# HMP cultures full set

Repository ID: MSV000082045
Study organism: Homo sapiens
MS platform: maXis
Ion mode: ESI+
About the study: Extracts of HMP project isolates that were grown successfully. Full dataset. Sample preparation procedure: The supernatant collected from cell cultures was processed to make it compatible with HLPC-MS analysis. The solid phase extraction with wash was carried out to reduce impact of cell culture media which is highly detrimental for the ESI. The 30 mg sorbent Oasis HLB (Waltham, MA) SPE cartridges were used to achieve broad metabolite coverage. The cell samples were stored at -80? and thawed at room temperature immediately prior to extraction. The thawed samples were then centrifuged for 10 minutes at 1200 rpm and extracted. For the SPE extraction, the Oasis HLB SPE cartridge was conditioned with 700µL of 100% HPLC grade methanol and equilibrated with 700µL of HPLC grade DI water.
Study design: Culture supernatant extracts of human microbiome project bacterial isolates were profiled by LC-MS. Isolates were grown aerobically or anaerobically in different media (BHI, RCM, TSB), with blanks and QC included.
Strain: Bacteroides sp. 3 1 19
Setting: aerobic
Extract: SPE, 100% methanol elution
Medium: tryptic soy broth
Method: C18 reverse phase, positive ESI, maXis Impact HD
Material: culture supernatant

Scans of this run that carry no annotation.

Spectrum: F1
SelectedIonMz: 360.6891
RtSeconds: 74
mzs: [83.0513, 84.0352, 84.0727, 86.0888, 102.0477, 110.0658, 116.0647, 117.0679, 129.0971, 156.0745, 176.1150, 181.0593, 226.1209, 235.1190, 244.1289, 251.1483, 289.1589, 303.1552, 312.1581, 352.1805, 355.1628, 360.6883]
intensities: [5, 9, 27, 20, 6, 57, 100, 5, 45, 6, 10, 5, 8, 5, 9, 5, 42, 13, 6, 4, 7, 85]

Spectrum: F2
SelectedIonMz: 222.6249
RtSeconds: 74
mzs: [84.0360, 84.0764, 85.0385, 86.0873, 87.0484, 102.0496, 115.0797, 121.0611, 130.0454, 131.0715, 136.0929, 147.0704, 155.1129, 166.0827, 171.0716, 173.1268, 174.0740, 174.1313, 174.1465, 181.0785, 184.1020, 201.1189]
intensities: [94, 6, 6, 47, 11, 8, 18, 7, 100, 6, 13, 13, 6, 8, 5, 43, 10, 6, 7, 5, 6, 30]

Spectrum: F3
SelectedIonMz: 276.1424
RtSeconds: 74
mzs: [83.0530, 84.0363, 86.0882, 93.0368, 110.0646, 111.0680, 116.0648, 117.0677, 120.0760, 138.0613, 155.0895, 168.0742, 176.0828, 186.0834, 203.0975, 231.1130, 232.0900, 248.1078, 249.1016, 259.1075, 260.1078, 266.1259]
intensities: [5, 12, 33, 7, 80, 4, 100, 7, 39, 4, 23, 5, 14, 7, 4, 16, 4, 5, 4, 21, 10, 21]

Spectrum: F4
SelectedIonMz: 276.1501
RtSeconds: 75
mzs: [83.0523, 84.0357, 86.0885, 87.0896, 110.0651, 111.0674, 116.0647, 117.0683, 120.0752, 155.0888, 166.0573, 176.0838, 221.1001, 233.1467, 248.1107, 249.0976, 257.1541, 259.1060, 260.1155, 266.1236, 267.1249, 271.1757]
intensities: [6, 6, 36, 3, 91, 8, 100, 7, 11, 26, 3, 10, 5, 3, 4, 7, 3, 6, 6, 31, 6, 4]

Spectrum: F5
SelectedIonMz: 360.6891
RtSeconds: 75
mzs: [83.0523, 84.0366, 84.0731, 86.0893, 110.0649, 116.0644, 129.0971, 152.0775, 166.0594, 176.1151, 223.1557, 226.1159, 235.1162, 244.1299, 251.1484, 253.1306, 289.1593, 303.1552, 305.1748, 312.1615, 352.1714, 360.6899]
intensities: [6, 13, 26, 17, 70, 100, 38, 4, 5, 6, 5, 11, 4, 5, 6, 8, 40, 16, 5, 5, 4, 83]

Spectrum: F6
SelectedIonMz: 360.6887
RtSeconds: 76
mzs: [84.0367, 84.0730, 86.0876, 110.0648, 111.0661, 116.0651, 117.0662, 129.0970, 156.0739, 166.0580, 176.1144, 181.0590, 209.0909, 226.1158, 235.1166, 244.1303, 251.1469, 253.1286, 289.1569, 303.1563, 355.1652, 360.6890]
intensities: [16, 30, 11, 61, 4, 100, 4, 36, 8, 8, 9, 4, 5, 7, 4, 6, 6, 5, 27, 12, 5, 81]

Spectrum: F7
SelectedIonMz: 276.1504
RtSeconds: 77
mzs: [83.0531, 84.0340, 86.0889, 110.0649, 111.0478, 111.0684, 116.0650, 117.0691, 120.0754, 123.0497, 136.0670, 148.0804, 155.0891, 176.0775, 186.0835, 188.0684, 221.1037, 248.1139, 249.0988, 260.1145, 266.1241, 267.1270]
intensities: [8, 4, 31, 94, 4, 8, 100, 13, 5, 4, 3, 4, 32, 5, 5, 7, 6, 5, 11, 9, 39, 6]

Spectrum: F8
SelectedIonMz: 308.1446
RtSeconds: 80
mzs: [84.0365, 84.0728, 86.0882, 102.0485, 104.0464, 116.0659, 129.0973, 130.0435, 133.0279, 139.0851, 150.0540, 181.0932, 195.1117, 205.0959, 209.0908, 211.1139, 222.1236, 240.1343, 247.1148, 251.1046, 275.1359, 284.1430]
intensities: [64, 53, 13, 18, 34, 18, 100, 18, 13, 10, 37, 12, 14, 14, 15, 13, 18, 38, 11, 11, 23, 49]

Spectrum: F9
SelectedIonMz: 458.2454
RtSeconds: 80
mzs: [84.0366, 84.0724, 86.0888, 116.0629, 129.0978, 131.1130, 183.1492, 197.1642, 199.1783, 203.1000, 204.1003, 215.1360, 217.1165, 229.1533, 242.1511, 243.1346, 244.1280, 245.1119, 341.2561, 360.6858, 456.3206, 458.2485]
intensities: [13, 41, 75, 7, 50, 7, 8, 13, 8, 85, 10, 14, 100, 23, 8, 7, 9, 13, 38, 7, 52, 7]

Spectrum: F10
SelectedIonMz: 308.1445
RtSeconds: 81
mzs: [84.0367, 84.0730, 104.0458, 116.0646, 129.0968, 133.0286, 139.0803, 150.0537, 171.0925, 181.0925, 195.1096, 205.0990, 209.0942, 211.1108, 212.1371, 222.1225, 240.1345, 241.1342, 247.1105, 275.1380, 284.1416, 286.1367]
intensities: [35, 66, 43, 8, 100, 12, 14, 26, 15, 7, 11, 12, 9, 8, 7, 23, 35, 7, 10, 24, 51, 8]

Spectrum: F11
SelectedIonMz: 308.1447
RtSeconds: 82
mzs: [84.0356, 84.0726, 102.0485, 104.0452, 116.0644, 129.0970, 133.0287, 139.0809, 150.0539, 171.0915, 181.0934, 205.0956, 209.0893, 211.1159, 222.1234, 227.1024, 240.1340, 247.1104, 268.1284, 275.1365, 284.1431, 285.1456]
intensities: [39, 40, 14, 52, 10, 100, 14, 8, 45, 13, 14, 15, 15, 13, 20, 13, 63, 11, 8, 44, 97, 12]

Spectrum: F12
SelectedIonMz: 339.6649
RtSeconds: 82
mzs: [84.0371, 86.0882, 110.0654, 116.0640, 130.0443, 140.0294, 147.0738, 165.0733, 171.0604, 189.0753, 190.0602, 191.0630, 193.0699, 217.0702, 218.0515, 227.1040, 235.0811, 244.1286, 294.1194, 304.1041, 305.1064, 322.1150]
intensities: [12, 13, 10, 8, 18, 8, 27, 16, 7, 12, 54, 7, 15, 19, 9, 18, 100, 56, 8, 52, 8, 52]

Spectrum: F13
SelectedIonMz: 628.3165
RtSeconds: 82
mzs: [84.0721, 104.0465, 116.0639, 129.0978, 130.0823, 141.0956, 147.1092, 155.0765, 183.0737, 213.1223, 226.1528, 227.1418, 238.1176, 244.1286, 244.1651, 245.1692, 314.1166, 315.1196, 315.1963, 385.1535, 446.2474, 628.3154]
intensities: [4, 12, 1, 4, 3, 1, 9, 2, 1, 1, 3, 1, 1, 4, 20, 3, 5, 1, 2, 2, 1, 100]

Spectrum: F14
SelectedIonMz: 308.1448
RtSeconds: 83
mzs: [84.0358, 84.0728, 102.0489, 104.0456, 129.0971, 130.1010, 139.0820, 150.0554, 171.0908, 177.0987, 181.0963, 199.1058, 205.0961, 209.0894, 211.1149, 222.1209, 227.0999, 240.1324, 268.1280, 275.1396, 284.1428, 286.1381]
intensities: [26, 64, 10, 33, 100, 7, 9, 18, 9, 12, 10, 6, 10, 17, 9, 14, 13, 30, 7, 26, 37, 8]

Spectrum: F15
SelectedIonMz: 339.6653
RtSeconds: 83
mzs: [84.0363, 86.0878, 110.0653, 130.0436, 147.0715, 165.0737, 168.0249, 189.0777, 190.0578, 191.0603, 193.0699, 217.0698, 218.0545, 227.1004, 235.0814, 236.0847, 244.1272, 294.1207, 304.1053, 305.1064, 322.1169, 323.1207]
intensities: [14, 11, 12, 10, 23, 13, 6, 7, 39, 9, 12, 12, 9, 21, 100, 13, 40, 5, 37, 12, 42, 7]

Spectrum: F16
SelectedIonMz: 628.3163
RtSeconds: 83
mzs: [84.0732, 101.1008, 104.0461, 105.0496, 116.0648, 129.0982, 130.0806, 141.0990, 147.1082, 155.0748, 183.0724, 209.1229, 226.1516, 238.1162, 244.1641, 245.1664, 314.1181, 315.1189, 315.2017, 316.2070, 357.1566, 628.3161]
intensities: [5, 1, 13, 1, 2, 4, 5, 1, 6, 2, 1, 1, 3, 2, 21, 2, 9, 2, 2, 1, 1, 100]

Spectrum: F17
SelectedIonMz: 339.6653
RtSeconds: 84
mzs: [84.0368, 86.0891, 110.0665, 130.0456, 147.0710, 165.0724, 189.0736, 190.0588, 193.0696, 217.0705, 226.1212, 227.1022, 229.1525, 235.0811, 236.0854, 244.1284, 280.1642, 294.1194, 304.1042, 305.1052, 322.1145, 323.1248]
intensities: [8, 12, 16, 18, 29, 20, 32, 46, 12, 22, 8, 37, 8, 100, 14, 41, 7, 7, 52, 13, 56, 7]

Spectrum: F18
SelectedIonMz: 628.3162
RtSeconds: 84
mzs: [84.0385, 84.0728, 104.0463, 105.0497, 116.0622, 129.0969, 130.0816, 141.0958, 147.1093, 148.1112, 155.0758, 183.0746, 226.1576, 244.1268, 244.1642, 245.1650, 314.1176, 315.2048, 385.1540, 386.1633, 587.3165, 628.3157]
intensities: [1, 5, 16, 1, 2, 7, 6, 1, 7, 1, 3, 3, 3, 2, 25, 2, 6, 1, 2, 1, 1, 100]

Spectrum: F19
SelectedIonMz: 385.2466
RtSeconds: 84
mzs: [84.0360, 86.0865, 97.0215, 102.0460, 116.0647, 129.0984, 143.1130, 169.0960, 170.0981, 171.1457, 172.1470, 187.1044, 188.1075, 199.1416, 200.1428, 229.1526, 268.1671, 270.1811, 271.1767, 272.1559, 286.1760, 321.1457]
intensities: [4, 3, 3, 3, 60, 6, 3, 5, 4, 41, 3, 100, 9, 59, 3, 29, 5, 35, 3, 2, 3, 3]

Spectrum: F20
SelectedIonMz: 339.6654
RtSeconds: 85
mzs: [84.0736, 86.0890, 101.0628, 116.0643, 130.0441, 146.0780, 147.0743, 165.0747, 189.0761, 190.0602, 193.0665, 217.0698, 218.0550, 227.1011, 235.0814, 236.0802, 244.1270, 276.1169, 294.1251, 304.1014, 322.1145, 323.1168]
intensities: [15, 22, 11, 25, 27, 11, 28, 18, 25, 67, 9, 19, 13, 25, 100, 11, 68, 9, 11, 51, 66, 10]

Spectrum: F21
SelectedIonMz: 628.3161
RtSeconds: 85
mzs: [84.0724, 104.0455, 110.0651, 116.0636, 129.0981, 130.0826, 141.0972, 147.1085, 148.1109, 155.0782, 197.1255, 199.1051, 226.1539, 238.1201, 244.1291, 244.1653, 245.1644, 314.1186, 315.1182, 315.2008, 344.1831, 628.3174]
intensities: [5, 14, 2, 2, 7, 5, 2, 8, 2, 3, 2, 2, 5, 2, 3, 19, 4, 7, 2, 2, 3, 100]

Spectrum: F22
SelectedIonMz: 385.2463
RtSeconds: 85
mzs: [86.0886, 116.0651, 120.0640, 129.0972, 141.0994, 143.1144, 159.0704, 169.0915, 171.1098, 171.1470, 187.1040, 188.1107, 199.1414, 201.1164, 229.1537, 256.1324, 268.1670, 270.1810, 271.1360, 286.1723, 383.2288, 385.2408]
intensities: [19, 64, 7, 6, 13, 5, 7, 7, 14, 42, 100, 10, 64, 8, 51, 6, 9, 43, 6, 7, 9, 5]

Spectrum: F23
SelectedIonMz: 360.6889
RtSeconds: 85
mzs: [84.0368, 84.0731, 86.0892, 110.0652, 116.0645, 117.0682, 129.0971, 156.0728, 166.0586, 176.1152, 181.0580, 226.1172, 235.1182, 239.1435, 251.1481, 253.1294, 289.1589, 303.1566, 305.1723, 312.1606, 355.1617, 360.6890]
intensities: [6, 14, 8, 47, 100, 7, 25, 5, 3, 7, 4, 5, 4, 5, 5, 6, 33, 13, 3, 6, 6, 92]

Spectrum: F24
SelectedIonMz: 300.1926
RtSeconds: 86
mzs: [86.0891, 102.0482, 110.0657, 114.0914, 116.0648, 117.0705, 120.0493, 120.0751, 129.0970, 140.0261, 157.1299, 158.1114, 158.1311, 176.0202, 185.1255, 186.1249, 199.1816, 217.0885, 244.1683, 268.0999, 282.1404, 286.1112]
intensities: [62, 6, 19, 4, 100, 12, 5, 5, 4, 5, 48, 6, 5, 4, 22, 5, 8, 5, 4, 5, 6, 6]

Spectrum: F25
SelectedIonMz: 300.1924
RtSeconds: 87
mzs: [84.0374, 84.0724, 86.0877, 102.0547, 109.0739, 110.0662, 116.0648, 117.0698, 128.0970, 129.0973, 153.0376, 156.1529, 157.1309, 158.1346, 185.1249, 186.1311, 199.1828, 205.0968, 228.0936, 229.1530, 235.1010, 243.1535]
intensities: [5, 7, 38, 6, 4, 8, 100, 6, 4, 10, 4, 4, 55, 9, 41, 6, 5, 5, 6, 8, 7, 4]

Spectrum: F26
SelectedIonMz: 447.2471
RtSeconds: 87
mzs: [86.0881, 101.0647, 102.0477, 104.0471, 116.0653, 130.0447, 130.0821, 147.0728, 173.1251, 185.0885, 187.1423, 197.1267, 201.1227, 203.0992, 215.1379, 233.1119, 234.1145, 247.1098, 296.1975, 316.1315, 334.1582, 447.2489]
intensities: [66, 13, 19, 51, 35, 14, 18, 34, 36, 18, 20, 36, 31, 25, 39, 100, 13, 45, 35, 39, 36, 18]

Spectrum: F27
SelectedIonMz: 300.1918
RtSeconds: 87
mzs: [86.0889, 87.0914, 91.0469, 110.0647, 116.0658, 127.0814, 129.0979, 144.0775, 148.0534, 157.1293, 158.1076, 158.1303, 185.1254, 194.0841, 211.1060, 224.0852, 227.1512, 228.0910, 233.0961, 255.1259, 291.1073, 300.1895]
intensities: [51, 8, 4, 7, 100, 4, 8, 4, 3, 60, 6, 6, 21, 3, 4, 3, 3, 3, 4, 4, 3, 4]

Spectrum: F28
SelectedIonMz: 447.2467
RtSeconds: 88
mzs: [84.0361, 86.0895, 102.0477, 104.0465, 116.0651, 130.0452, 130.0799, 147.0706, 173.1261, 175.1024, 185.0903, 187.1437, 197.1256, 201.1219, 203.1012, 215.1383, 233.1112, 247.1101, 296.1973, 316.1328, 334.1609, 360.6888]
intensities: [43, 69, 19, 62, 40, 28, 23, 38, 69, 19, 44, 32, 38, 34, 31, 58, 100, 38, 36, 43, 17, 24]

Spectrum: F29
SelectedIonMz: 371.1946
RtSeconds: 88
mzs: [84.0370, 84.0732, 86.0880, 101.0650, 102.0468, 127.0781, 129.0971, 130.0452, 147.0727, 155.0775, 197.1253, 222.1238, 225.1239, 226.1516, 227.1394, 229.1534, 231.1168, 240.1346, 254.1507, 255.1345, 260.1621, 353.2202]
intensities: [21, 25, 24, 13, 8, 14, 53, 41, 100, 17, 22, 7, 12, 8, 9, 9, 8, 28, 21, 10, 10, 7]

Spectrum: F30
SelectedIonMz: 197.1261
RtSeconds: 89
mzs: [84.0755, 85.0192, 98.0532, 100.0690, 112.1068, 116.0649, 120.0749, 124.1093, 125.1164, 137.0639, 141.1366, 152.1070, 153.0662, 154.0704, 169.1280, 169.9055, 170.1374, 171.1342, 172.1167, 173.0504, 194.0784, 197.1262]
intensities: [1, 1, 5, 4, 2, 3, 3, 8, 1, 2, 3, 1, 3, 9, 12, 2, 1, 1, 2, 3, 2, 100]

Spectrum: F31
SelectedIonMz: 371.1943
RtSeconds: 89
mzs: [84.0363, 84.0732, 86.0880, 101.0650, 127.0802, 128.0636, 129.0611, 129.0972, 130.0461, 147.0729, 155.0768, 197.1273, 217.0819, 225.1194, 226.1534, 227.1350, 229.1537, 240.1317, 241.1429, 254.1514, 255.1366, 260.1564]
intensities: [34, 39, 39, 13, 33, 14, 9, 100, 28, 92, 39, 23, 10, 10, 14, 12, 10, 51, 11, 16, 20, 11]

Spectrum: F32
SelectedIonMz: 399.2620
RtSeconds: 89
mzs: [84.0380, 84.0716, 86.0888, 116.0651, 147.0744, 157.1305, 167.0774, 173.0904, 185.1236, 185.1623, 186.1670, 187.1057, 188.1078, 213.1220, 213.1570, 214.1242, 217.1151, 229.1573, 244.1264, 296.0925, 360.6961, 380.7026]
intensities: [3, 3, 21, 9, 3, 9, 2, 3, 4, 16, 4, 100, 6, 50, 8, 6, 5, 2, 4, 2, 2, 3]

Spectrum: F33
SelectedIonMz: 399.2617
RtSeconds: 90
mzs: [84.0738, 86.0891, 102.0462, 107.0429, 110.0662, 116.0653, 157.1286, 164.0798, 185.1620, 186.1664, 187.1055, 188.1083, 213.1218, 213.1590, 214.1236, 229.1557, 356.6935, 380.7014]
intensities: [4, 21, 3, 3, 2, 10, 8, 2, 15, 3, 100, 6, 58, 6, 11, 9, 2, 2]

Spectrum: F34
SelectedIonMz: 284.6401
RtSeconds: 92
mzs: [84.0351, 84.0733, 86.0885, 98.0539, 110.0655, 111.0667, 116.0653, 126.0504, 137.0670, 143.1138, 144.0609, 151.0921, 156.0728, 171.1087, 183.0753, 193.0578, 208.1104, 209.1017, 227.1119, 228.1132, 251.1490, 253.1349]
intensities: [12, 8, 20, 21, 100, 10, 34, 42, 12, 13, 32, 9, 8, 11, 9, 13, 12, 9, 27, 11, 9, 14]

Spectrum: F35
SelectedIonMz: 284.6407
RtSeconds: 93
mzs: [84.0352, 86.0909, 98.0529, 110.0656, 116.0645, 126.0482, 127.0572, 137.0711, 143.1124, 144.0603, 165.0607, 166.0571, 181.1063, 193.0598, 208.1053, 211.0679, 220.1137, 226.1162, 227.1112, 251.1564, 253.1346, 283.1021]
intensities: [15, 30, 28, 100, 46, 39, 7, 11, 31, 25, 17, 13, 8, 8, 8, 8, 8, 13, 39, 17, 13, 18]

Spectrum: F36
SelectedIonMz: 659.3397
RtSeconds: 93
mzs: [84.0361, 86.0884, 87.0473, 116.0641, 129.0991, 132.0718, 171.1101, 226.0829, 241.0815, 243.1096, 258.1089, 259.0938, 276.1176, 296.0863, 297.0767, 355.1299, 356.1114, 384.2267, 390.1644, 512.2834, 642.3168, 659.3403]
intensities: [4, 11, 5, 7, 6, 6, 6, 4, 5, 8, 5, 7, 6, 4, 4, 4, 5, 7, 9, 10, 7, 100]

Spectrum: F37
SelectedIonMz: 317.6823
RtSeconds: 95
mzs: [84.0366, 84.0715, 86.0886, 102.0475, 116.0649, 119.0432, 129.0977, 130.0440, 136.0707, 142.0814, 147.0713, 148.0566, 171.1469, 173.1253, 199.1423, 199.1793, 201.1199, 217.1528, 227.0994, 244.1273, 256.1657, 292.1652]
intensities: [14, 20, 39, 9, 51, 12, 32, 18, 76, 12, 10, 19, 27, 100, 18, 12, 23, 10, 19, 30, 10, 11]

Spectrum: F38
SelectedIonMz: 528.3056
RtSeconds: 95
mzs: [86.0890, 171.1093, 183.1464, 184.1480, 199.1066, 211.1424, 213.1222, 215.1366, 217.1164, 218.1204, 244.1298, 244.1641, 268.1671, 300.1553, 312.1924, 313.1949, 318.1667, 319.1695, 341.2180, 510.2968, 525.3420, 528.3066]
intensities: [9, 6, 50, 4, 8, 30, 9, 5, 89, 9, 4, 5, 4, 4, 78, 14, 69, 10, 6, 10, 4, 100]

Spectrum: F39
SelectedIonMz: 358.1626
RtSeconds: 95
mzs: [84.0361, 84.0729, 86.0890, 88.0316, 102.0485, 110.0655, 116.0288, 116.0648, 129.0963, 134.0399, 156.0713, 197.1269, 198.1282, 199.1036, 215.1376, 225.1225, 227.1001, 229.1528, 243.1296, 247.1244, 289.1563, 303.1541]
intensities: [29, 10, 59, 21, 6, 30, 11, 53, 16, 67, 6, 100, 7, 5, 16, 21, 6, 4, 8, 4, 9, 8]

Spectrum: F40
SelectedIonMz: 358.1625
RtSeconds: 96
mzs: [84.0364, 84.0726, 86.0889, 88.0310, 110.0649, 116.0278, 116.0646, 118.0805, 129.0594, 129.0980, 134.0396, 135.0428, 156.0722, 197.1262, 198.1298, 215.1378, 225.1221, 226.1251, 227.1032, 243.1333, 247.1255, 289.1565]
intensities: [25, 8, 55, 14, 19, 11, 43, 8, 5, 13, 85, 6, 5, 100, 9, 22, 23, 5, 5, 10, 6, 15]

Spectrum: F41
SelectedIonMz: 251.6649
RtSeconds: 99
mzs: [84.0363, 84.0739, 85.0778, 86.0885, 87.0915, 96.0779, 102.0465, 123.0850, 129.0973, 130.0427, 130.0975, 148.0546, 152.1392, 197.1244, 197.1638, 210.0546, 214.1922, 224.1762, 225.1589, 242.1837, 243.1478, 243.1886]
intensities: [8, 76, 6, 100, 7, 3, 3, 3, 73, 3, 4, 5, 5, 3, 10, 3, 4, 5, 6, 10, 4, 4]

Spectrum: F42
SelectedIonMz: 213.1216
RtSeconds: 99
mzs: [84.0715, 110.0644, 113.0633, 116.0640, 121.9818, 129.0623, 129.0978, 136.0453, 144.0623, 176.0595, 183.1425, 187.1138, 188.9134, 191.1095, 203.2463, 204.2625, 204.7661, 208.0063, 213.1206]
intensities: [4, 5, 4, 14, 4, 3, 2, 3, 3, 5, 2, 5, 4, 6, 5, 4, 2, 5, 100]

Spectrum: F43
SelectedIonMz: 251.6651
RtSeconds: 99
mzs: [84.0353, 84.0733, 85.0807, 86.0885, 87.0933, 101.0842, 101.0996, 129.0975, 130.0465, 130.0966, 131.0494, 148.0550, 152.0440, 152.1394, 167.1167, 195.1090, 197.1629, 214.1888, 224.1737, 225.1619, 242.1858, 243.1911]
intensities: [12, 93, 4, 100, 4, 3, 10, 69, 9, 4, 3, 10, 3, 7, 3, 7, 14, 5, 4, 3, 20, 4]

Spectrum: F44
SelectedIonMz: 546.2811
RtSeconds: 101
mzs: [86.0889, 87.0919, 102.0489, 130.0436, 141.0616, 148.0559, 159.0714, 185.1611, 187.0684, 213.1596, 244.1286, 247.1277, 248.1290, 272.1601, 300.1559, 301.1587, 345.1754, 360.2145, 371.2304, 399.2252, 400.2274, 546.2863]
intensities: [79, 6, 8, 6, 13, 17, 30, 11, 39, 17, 36, 64, 7, 14, 100, 12, 11, 12, 12, 35, 12, 6]

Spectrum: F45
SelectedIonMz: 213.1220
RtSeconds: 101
mzs: [82.0574, 84.0722, 86.0865, 102.9664, 116.0674, 117.0476, 131.0478, 142.0720, 143.9856, 147.1145, 151.0739, 153.0410, 156.1628, 169.0811, 169.1108, 177.0140, 185.1001, 187.1168, 187.1602, 195.1165, 207.1181, 213.1219]
intensities: [5, 5, 7, 6, 19, 7, 6, 8, 5, 10, 6, 5, 8, 8, 6, 8, 6, 5, 5, 6, 17, 100]

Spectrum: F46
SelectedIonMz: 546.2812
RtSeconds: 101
mzs: [86.0888, 87.0918, 102.0482, 141.0620, 148.0562, 159.0726, 185.1623, 187.0693, 213.1575, 244.1282, 247.1279, 248.1325, 272.1588, 300.1560, 301.1572, 345.1792, 360.2143, 360.6898, 371.2332, 399.2249, 400.2291, 546.2792]
intensities: [75, 4, 6, 10, 10, 24, 5, 33, 15, 25, 63, 10, 10, 100, 16, 6, 13, 4, 13, 47, 7, 8]

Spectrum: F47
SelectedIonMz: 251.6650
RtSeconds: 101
mzs: [84.0370, 84.0730, 85.0769, 86.0892, 102.0472, 110.0658, 112.0702, 115.0774, 119.0796, 120.0717, 129.0970, 146.0924, 147.1025, 163.1141, 175.0847, 178.1308, 197.1609, 199.0342, 201.1467, 211.1473, 214.1891, 225.1611]
intensities: [8, 56, 3, 100, 5, 5, 3, 4, 5, 4, 45, 4, 3, 6, 4, 3, 12, 3, 3, 3, 13, 3]

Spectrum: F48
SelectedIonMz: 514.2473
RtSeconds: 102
mzs: [86.0886, 104.0449, 110.0589, 112.0747, 115.0817, 116.0649, 140.0767, 158.0860, 167.0779, 168.0804, 169.1276, 175.1138, 186.1204, 229.1608, 230.1127, 255.1428, 256.1455, 272.1719, 300.1547, 302.1375, 360.6888, 514.2460]
intensities: [4, 2, 1, 1, 3, 3, 6, 4, 11, 2, 1, 2, 2, 1, 2, 9, 2, 3, 2, 3, 1, 100]

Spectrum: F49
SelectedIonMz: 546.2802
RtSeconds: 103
mzs: [86.0887, 102.0481, 141.0612, 148.0561, 159.0735, 185.1616, 187.0680, 213.1575, 244.1281, 247.1279, 248.1315, 272.1611, 300.1558, 301.1591, 345.1767, 360.2126, 361.2223, 371.2315, 399.2261, 400.2290, 528.2676, 546.2816]
intensities: [59, 5, 7, 9, 18, 8, 26, 13, 17, 62, 7, 14, 100, 14, 3, 12, 4, 14, 42, 7, 3, 8]

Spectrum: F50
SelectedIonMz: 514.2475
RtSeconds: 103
mzs: [84.0356, 86.0877, 104.0463, 115.0801, 116.0619, 140.0762, 158.0878, 167.0775, 175.1159, 176.1209, 211.1013, 212.1366, 213.0892, 215.1399, 244.1280, 255.1460, 272.1698, 300.1523, 361.1930, 369.1766, 511.2883, 514.2466]
intensities: [3, 3, 2, 4, 2, 5, 5, 15, 7, 2, 2, 2, 2, 2, 3, 13, 5, 2, 2, 2, 2, 100]

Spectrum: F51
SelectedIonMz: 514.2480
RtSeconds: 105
mzs: [84.0357, 86.0881, 112.0815, 130.0445, 140.0762, 158.0891, 167.0780, 168.0794, 169.1305, 175.1124, 203.0969, 213.1210, 230.1113, 244.1298, 255.1474, 272.1602, 300.1577, 344.1820, 500.2435, 511.3055, 512.2659, 514.2469]
intensities: [4, 3, 3, 3, 3, 5, 14, 3, 5, 4, 2, 4, 2, 2, 6, 7, 2, 6, 2, 2, 4, 100]

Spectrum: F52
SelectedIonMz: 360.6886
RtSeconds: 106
mzs: [83.0504, 84.0370, 84.0734, 85.0764, 86.0878, 102.0462, 110.0654, 116.0639, 120.0662, 129.0956, 132.0983, 193.0611, 209.0928, 213.1236, 243.1308, 245.1299, 251.1534, 289.1533, 291.1017, 293.1213, 305.1683, 360.6909]
intensities: [15, 28, 29, 10, 28, 15, 53, 100, 10, 56, 14, 16, 12, 26, 12, 10, 13, 38, 10, 16, 19, 51]

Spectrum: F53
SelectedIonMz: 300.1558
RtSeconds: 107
mzs: [84.0360, 86.0885, 88.0331, 98.0576, 102.0464, 110.0123, 110.0667, 116.0657, 117.0705, 129.1006, 157.1279, 185.1240, 186.1299, 189.1221, 197.1273, 198.1285, 201.1187, 225.0996, 225.1246, 231.1674, 249.1002, 283.2779]
intensities: [19, 100, 6, 4, 5, 4, 16, 67, 5, 6, 51, 18, 5, 5, 67, 9, 6, 6, 18, 4, 4, 4]

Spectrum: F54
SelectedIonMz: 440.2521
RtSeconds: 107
mzs: [84.0369, 86.0870, 102.0501, 110.0674, 125.0657, 141.0967, 155.1172, 167.0784, 183.1450, 184.1086, 185.1248, 195.0743, 200.1388, 212.1012, 213.1212, 214.1256, 229.1540, 230.1550, 239.1357, 309.1407, 343.2063, 440.2521]
intensities: [17, 28, 13, 11, 10, 10, 12, 11, 13, 14, 10, 17, 13, 69, 100, 14, 92, 21, 24, 12, 21, 57]

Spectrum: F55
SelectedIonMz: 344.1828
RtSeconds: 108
mzs: [84.0732, 86.0885, 88.0313, 116.0646, 117.0679, 141.0979, 156.0980, 183.1114, 199.1025, 201.1211, 202.1243, 213.0861, 215.1376, 217.1171, 229.1176, 230.1233, 327.1769, 335.6911, 344.1808]
intensities: [12, 20, 3, 100, 3, 4, 7, 3, 3, 79, 8, 4, 6, 8, 18, 2, 3, 3, 3]

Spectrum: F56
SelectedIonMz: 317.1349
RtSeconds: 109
mzs: [84.0356, 84.0732, 86.0895, 102.0481, 116.0647, 128.1028, 130.0451, 136.0727, 142.0819, 143.1135, 148.0573, 150.0607, 170.0758, 173.1241, 199.1147, 201.1195, 225.1180, 244.1639, 245.0932, 251.0739, 263.1414, 286.1682]
intensities: [56, 14, 41, 40, 98, 10, 38, 13, 47, 17, 75, 10, 9, 100, 10, 27, 7, 16, 7, 8, 7, 10]

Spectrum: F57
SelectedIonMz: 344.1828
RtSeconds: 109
mzs: [84.0729, 86.0885, 88.0319, 116.0647, 117.0657, 129.0967, 141.0992, 156.0983, 183.1090, 199.1056, 199.1750, 201.1213, 202.1246, 213.0876, 213.1230, 215.1382, 217.1155, 229.1154, 231.0988, 327.1808, 335.6913, 344.1815]
intensities: [13, 20, 2, 100, 5, 3, 4, 9, 3, 5, 2, 81, 9, 2, 3, 6, 12, 14, 2, 4, 3, 4]

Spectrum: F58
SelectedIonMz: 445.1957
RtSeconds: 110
mzs: [84.0363, 86.0891, 101.0644, 102.0487, 128.1026, 129.0982, 130.0452, 133.0544, 142.0785, 147.0718, 173.1246, 195.1088, 201.1191, 213.1230, 215.1349, 217.1164, 229.1530, 232.1250, 241.0806, 258.1063, 299.1248, 344.1827]
intensities: [37, 12, 7, 63, 14, 8, 32, 10, 8, 100, 9, 10, 8, 15, 14, 7, 15, 7, 9, 19, 12, 7]

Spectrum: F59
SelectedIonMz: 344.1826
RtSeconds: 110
mzs: [84.0724, 86.0889, 87.0920, 88.0308, 116.0649, 117.0654, 129.0966, 138.0864, 140.0649, 141.0980, 156.0989, 199.1065, 201.1213, 202.1245, 215.1364, 217.1179, 229.1150, 315.1599, 326.1737, 327.1778, 335.6956, 336.1946]
intensities: [16, 28, 3, 5, 100, 3, 6, 3, 3, 6, 14, 4, 74, 10, 8, 10, 13, 4, 2, 6, 2, 3]

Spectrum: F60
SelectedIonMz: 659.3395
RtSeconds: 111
mzs: [86.0884, 116.0642, 129.0970, 132.0721, 171.1117, 201.1216, 213.1599, 226.0812, 241.0784, 244.1275, 258.1085, 271.1362, 276.1200, 338.0995, 355.1293, 384.2200, 390.1634, 489.2195, 512.2834, 642.3224, 656.3353, 659.3417]
intensities: [4, 6, 6, 5, 6, 5, 5, 6, 4, 6, 6, 5, 4, 4, 7, 7, 13, 5, 9, 6, 7, 100]

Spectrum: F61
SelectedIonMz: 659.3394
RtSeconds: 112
mzs: [84.0379, 86.0897, 116.0649, 129.0980, 130.0445, 132.0706, 157.0935, 171.1087, 187.1102, 201.1223, 226.0795, 243.1077, 258.1060, 276.1163, 384.2198, 390.1631, 512.2886, 513.2866, 546.2524, 642.3210, 656.3188, 659.3396]
intensities: [5, 6, 12, 8, 5, 7, 5, 8, 5, 5, 4, 4, 7, 4, 4, 5, 5, 6, 5, 7, 5, 100]

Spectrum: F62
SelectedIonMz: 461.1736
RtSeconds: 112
mzs: [84.0365, 86.0886, 90.0469, 102.0482, 110.0658, 120.0749, 129.0980, 130.0455, 147.0722, 148.0561, 167.0779, 178.1324, 187.1049, 201.0845, 215.0837, 219.0962, 229.1197, 243.0786, 251.1456, 261.1453, 263.1365, 372.1227]
intensities: [35, 24, 14, 84, 25, 25, 14, 15, 12, 11, 100, 14, 19, 97, 49, 29, 9, 51, 11, 10, 10, 32]

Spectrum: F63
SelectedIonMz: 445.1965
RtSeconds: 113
mzs: [84.0365, 84.0726, 86.0893, 102.0481, 129.0973, 130.0441, 142.0808, 147.0724, 147.1075, 173.1255, 185.0895, 201.1201, 219.0962, 219.1339, 229.1175, 229.1536, 230.1550, 241.0875, 245.1134, 258.1106, 299.1268, 412.2049]
intensities: [32, 9, 22, 53, 9, 48, 13, 100, 15, 11, 8, 17, 7, 18, 9, 50, 16, 8, 47, 32, 19, 6]
